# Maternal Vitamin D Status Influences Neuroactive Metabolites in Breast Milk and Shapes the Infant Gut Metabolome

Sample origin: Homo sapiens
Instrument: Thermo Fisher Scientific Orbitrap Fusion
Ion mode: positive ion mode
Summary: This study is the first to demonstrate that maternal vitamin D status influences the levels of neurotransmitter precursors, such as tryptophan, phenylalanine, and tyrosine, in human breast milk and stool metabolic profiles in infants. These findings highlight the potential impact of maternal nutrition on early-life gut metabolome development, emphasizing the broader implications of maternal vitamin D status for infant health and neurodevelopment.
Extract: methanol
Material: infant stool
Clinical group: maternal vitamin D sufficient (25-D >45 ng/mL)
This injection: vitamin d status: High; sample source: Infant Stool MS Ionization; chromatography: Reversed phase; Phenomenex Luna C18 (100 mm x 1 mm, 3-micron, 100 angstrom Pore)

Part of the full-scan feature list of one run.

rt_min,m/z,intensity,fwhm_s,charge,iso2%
35.02,112.5197,7.1e4,12,-,-
35.02,101.5088,5.5e4,16,-,-
35.02,138.9801,3.9e4,13,-,-
35.02,111.5189,3.6e4,13,-,-
35.02,160.9837,3.0e4,16,-,-
35.02,101.0117,2.9e4,12,-,-
35.02,142.9911,2.8e4,12,-,-
35.02,100.9568,2.2e4,9,-,-
35.02,357.2264,1.9e4,9,2,-
35.02,332.7258,1.7e4,13,1,41
35.02,416.2786,1.6e4,13,-,-
35.03,484.9835,4.6e4,23,1,-
35.03,133.9747,4.5e4,19,-,-
35.03,208.0209,3.5e4,13,-,-
35.03,411.7967,2.9e4,16,-,-
35.03,413.2807,2.2e4,9,-,-
35.03,253.6491,2.1e4,11,-,-
35.03,389.7848,1.6e4,9,-,-
35.04,112.5181,3.4e4,13,-,-
35.04,314.7152,2.4e4,15,2,-
35.05,175.4802,3.5e4,10,2,-
35.05,415.7772,2.9e4,13,-,-
35.05,171.9594,1.5e4,24,-,-
35.06,284.9107,7.2e4,17,1,37
35.06,100.0140,5.4e4,13,-,-
35.07,414.7794,7.3e4,15,2,-
35.07,129.0547,6.6e4,4,-,-
35.07,526.0101,6.4e4,24,1,-
35.09,184.4855,2.2e4,16,-,-
35.09,499.9590,2.8e4,21,-,-
35.09,331.9158,1.6e4,26,-,-
35.10,371.3366,1.9e4,7,-,-
35.10,357.3008,1.8e4,14,-,-
35.11,124.0870,1.2e5,36,-,-
35.11,121.9662,4.8e4,19,-,-
35.11,371.3001,4.2e4,3,1,-
35.12,129.0547,8.4e4,3,-,-
35.12,224.9885,2.5e4,26,-,-
35.12,123.9644,2.2e4,17,-,-
35.12,130.5217,1.9e4,17,-,-
35.13,165.9829,1.2e5,12,-,-
35.13,200.9723,1.2e5,91,-,-
35.13,178.9907,5.6e4,31,-,-
35.13,125.9642,3.3e4,36,-,-
35.13,182.9618,3.0e4,39,-,-
35.13,430.1929,2.2e4,18,-,-
35.13,154.9669,2.1e4,33,-,-
35.13,354.9319,2.1e4,23,-,-
35.13,489.1921,4.8e4,20,-,-
35.13,110.0085,3.5e4,20,-,-
35.13,491.1876,2.3e4,20,1,-
35.14,195.9935,9.8e4,27,1,-
35.14,502.9562,6.6e4,25,1,44
35.14,119.0137,4.8e4,19,-,-
35.14,502.9941,2.0e4,21,-,-
35.15,149.9880,1.6e4,43,-,-
35.15,181.9960,1.6e4,13,-,-
35.17,150.9958,1.9e4,36,-,-
35.21,129.0547,1.0e5,5,-,-
35.21,643.5862,3.4e4,15,1,-
35.21,162.0761,3.1e4,51,-,-
35.21,142.9668,2.1e4,41,-,-
35.21,126.9721,6.3e4,71,-,-
35.22,167.9986,5.1e4,52,-,-
35.23,471.2403,1.8e4,36,-,-
35.23,372.3039,1.7e4,15,-,-
35.23,140.9513,3.2e4,38,-,-
35.24,129.0546,1.2e5,2,-,-
35.25,112.5196,2.9e4,6,-,-
35.26,173.0301,1.5e4,53,-,-
35.30,371.2885,1.6e4,5,-,-
35.35,110.5218,1.6e4,7,-,-
35.36,390.2834,1.8e4,21,-,-
35.36,112.5197,2.1e4,23,-,-
35.37,413.7783,2.5e4,17,-,-
35.38,371.2921,2.5e4,5,-,-
35.38,150.0142,2.3e4,74,-,-
35.39,371.2639,1.8e4,17,-,-
35.40,110.5218,2.5e4,7,-,-
35.41,188.9576,4.0e4,34,-,-
35.41,371.3442,1.5e4,20,-,-
35.42,500.9559,9.6e4,36,-,-
35.42,541.9824,5.0e4,29,1,-
35.42,371.2940,2.6e4,6,-,-
35.42,487.1917,1.8e4,26,-,-
35.42,425.2218,1.8e4,20,-,-
35.44,371.3287,9.1e4,40,-,-
35.44,545.9535,4.3e4,35,-,-
35.44,463.1680,1.9e4,30,-,-
35.47,517.9586,3.4e4,33,-,-
35.47,371.2964,3.0e4,16,-,-
35.48,413.2754,2.2e4,22,-,-
35.49,109.0225,1.7e4,48,-,-
35.49,372.3036,1.6e4,14,-,-
35.52,186.9606,1.7e4,19,-,-
35.53,110.5218,2.4e4,4,-,-
35.54,371.3631,1.6e4,7,-,-
35.55,147.9705,4.8e4,43,-,-
35.59,282.9103,3.3e4,50,-,-
35.63,122.9641,2.7e4,68,-,-
